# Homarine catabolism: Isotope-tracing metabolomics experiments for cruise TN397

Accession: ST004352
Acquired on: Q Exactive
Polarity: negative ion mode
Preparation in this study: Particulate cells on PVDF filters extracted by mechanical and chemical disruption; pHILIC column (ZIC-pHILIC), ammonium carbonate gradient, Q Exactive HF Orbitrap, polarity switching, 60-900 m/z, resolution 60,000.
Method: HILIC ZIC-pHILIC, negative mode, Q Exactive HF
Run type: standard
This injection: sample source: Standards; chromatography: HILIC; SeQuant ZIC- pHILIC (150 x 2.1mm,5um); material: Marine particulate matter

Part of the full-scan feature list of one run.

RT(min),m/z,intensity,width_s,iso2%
0.08,87.0189,4.2e5,4,-
0.08,112.0394,3.7e5,4,-
0.08,112.9983,3.4e5,7,-
0.08,99.9247,2.6e5,4,-
0.08,112.0030,2.4e5,3,-
0.08,127.0140,2.3e5,3,-
0.08,63.9914,2.0e5,4,-
0.08,112.0145,1.7e5,6,-
0.08,103.0391,8.6e4,7,-
0.08,152.0346,5.1e4,8,-
0.09,140.0457,4.7e5,4,-
0.09,101.0234,4.7e5,6,-
0.09,149.0461,4.5e5,3,-
0.09,110.0237,4.4e5,4,-
0.09,138.0300,4.3e5,6,-
0.09,84.0193,4.1e5,4,-
0.09,161.0462,3.8e5,3,-
0.09,116.0244,3.6e5,6,-
0.09,135.9443,3.5e5,3,-
0.09,146.0352,3.5e5,3,-
0.09,138.0664,3.3e5,4,-
0.09,101.0346,3.2e5,4,-
0.09,162.0667,3.2e5,4,-
0.09,160.0510,3.2e5,3,-
0.09,133.0399,3.2e5,3,-
0.09,178.0617,3.2e5,3,-
0.09,187.0622,3.1e5,3,-
0.09,128.0344,2.9e5,4,-
0.09,173.0464,2.8e5,3,-
0.09,88.0029,2.6e5,4,-
0.09,126.0300,2.4e5,4,-
0.09,189.0777,2.2e5,4,-
0.09,132.0194,2.2e5,3,-
0.09,89.0134,2.2e5,3,-
0.09,154.0615,2.1e5,4,-
0.09,135.0555,2.0e5,4,-
0.09,99.0553,1.9e5,5,-
0.09,129.0548,1.5e5,5,-
0.09,174.0668,1.5e5,5,-
0.09,115.0503,1.3e5,5,-
0.09,94.0400,1.1e5,5,-
0.09,115.0027,1.1e5,6,-
0.09,165.0409,1.0e5,8,-
0.09,142.0402,9.1e4,18,-
0.09,61.0367,6.6e4,6,-
0.09,146.0240,5.7e4,5,-
0.11,202.0732,1.9e5,4,-
0.11,100.9846,1.2e5,8,-
0.11,139.0617,5.2e4,23,-
0.13,98.9658,3.9e5,13,-
0.14,146.9652,2.9e5,5,-
0.14,61.0358,8.2e4,25,-
0.16,88.0029,1.1e5,10,-
0.16,273.0765,8.2e4,8,-
0.19,91.0210,3.3e5,39,-
0.20,140.0457,1.0e5,4,-
0.20,62.9842,7.9e4,15,-
0.20,68.0243,7.2e4,11,-
0.22,159.0670,4.6e5,11,-
0.22,157.0513,4.5e5,6,-
0.22,147.0668,4.2e5,5,-
0.22,171.0671,4.1e5,11,-
0.22,146.0716,2.7e5,8,-
0.22,89.0134,2.5e5,9,-
0.22,144.0560,2.2e5,6,-
0.22,161.0826,1.8e5,5,-
0.22,119.0605,1.8e5,6,-
0.22,158.0466,1.5e5,5,-
0.22,165.0776,1.5e5,11,-
0.22,185.0828,1.4e5,10,-
0.22,174.0780,1.3e5,11,-
0.22,148.0622,1.3e5,5,-
0.22,216.0891,1.2e5,6,-
0.22,151.0618,1.1e5,4,-
0.22,188.0575,1.1e5,4,-
0.22,156.0560,9.7e4,9,-
0.22,166.0618,9.3e4,7,-
0.22,155.0356,9.2e4,7,-
0.22,117.0448,9.1e4,14,-
0.22,191.0934,8.5e4,9,-
0.22,176.0824,8.2e4,5,-
0.22,196.0626,8.1e4,11,-
0.22,199.0736,7.8e4,22,-
0.22,228.0890,7.5e4,8,-
0.22,143.0355,7.3e4,15,-
0.22,137.0711,6.0e4,8,-
0.22,187.0732,5.2e4,14,-
0.22,134.0589,5.2e4,10,-
0.22,134.0463,5.1e4,19,-
0.22,83.0434,5.0e4,9,-
0.22,189.0890,4.2e4,5,-
0.23,96.9590,4.2e5,52,-
0.23,76.9869,3.0e5,9,-
0.23,213.0893,1.3e5,8,-
0.23,110.0714,4.0e4,8,-
0.25,237.0897,4.4e4,9,-
0.25,93.0196,3.8e4,8,-
0.28,248.7660,4.5e4,6,-
0.28,115.0139,3.8e4,7,-
0.30,176.0574,5.7e4,10,-
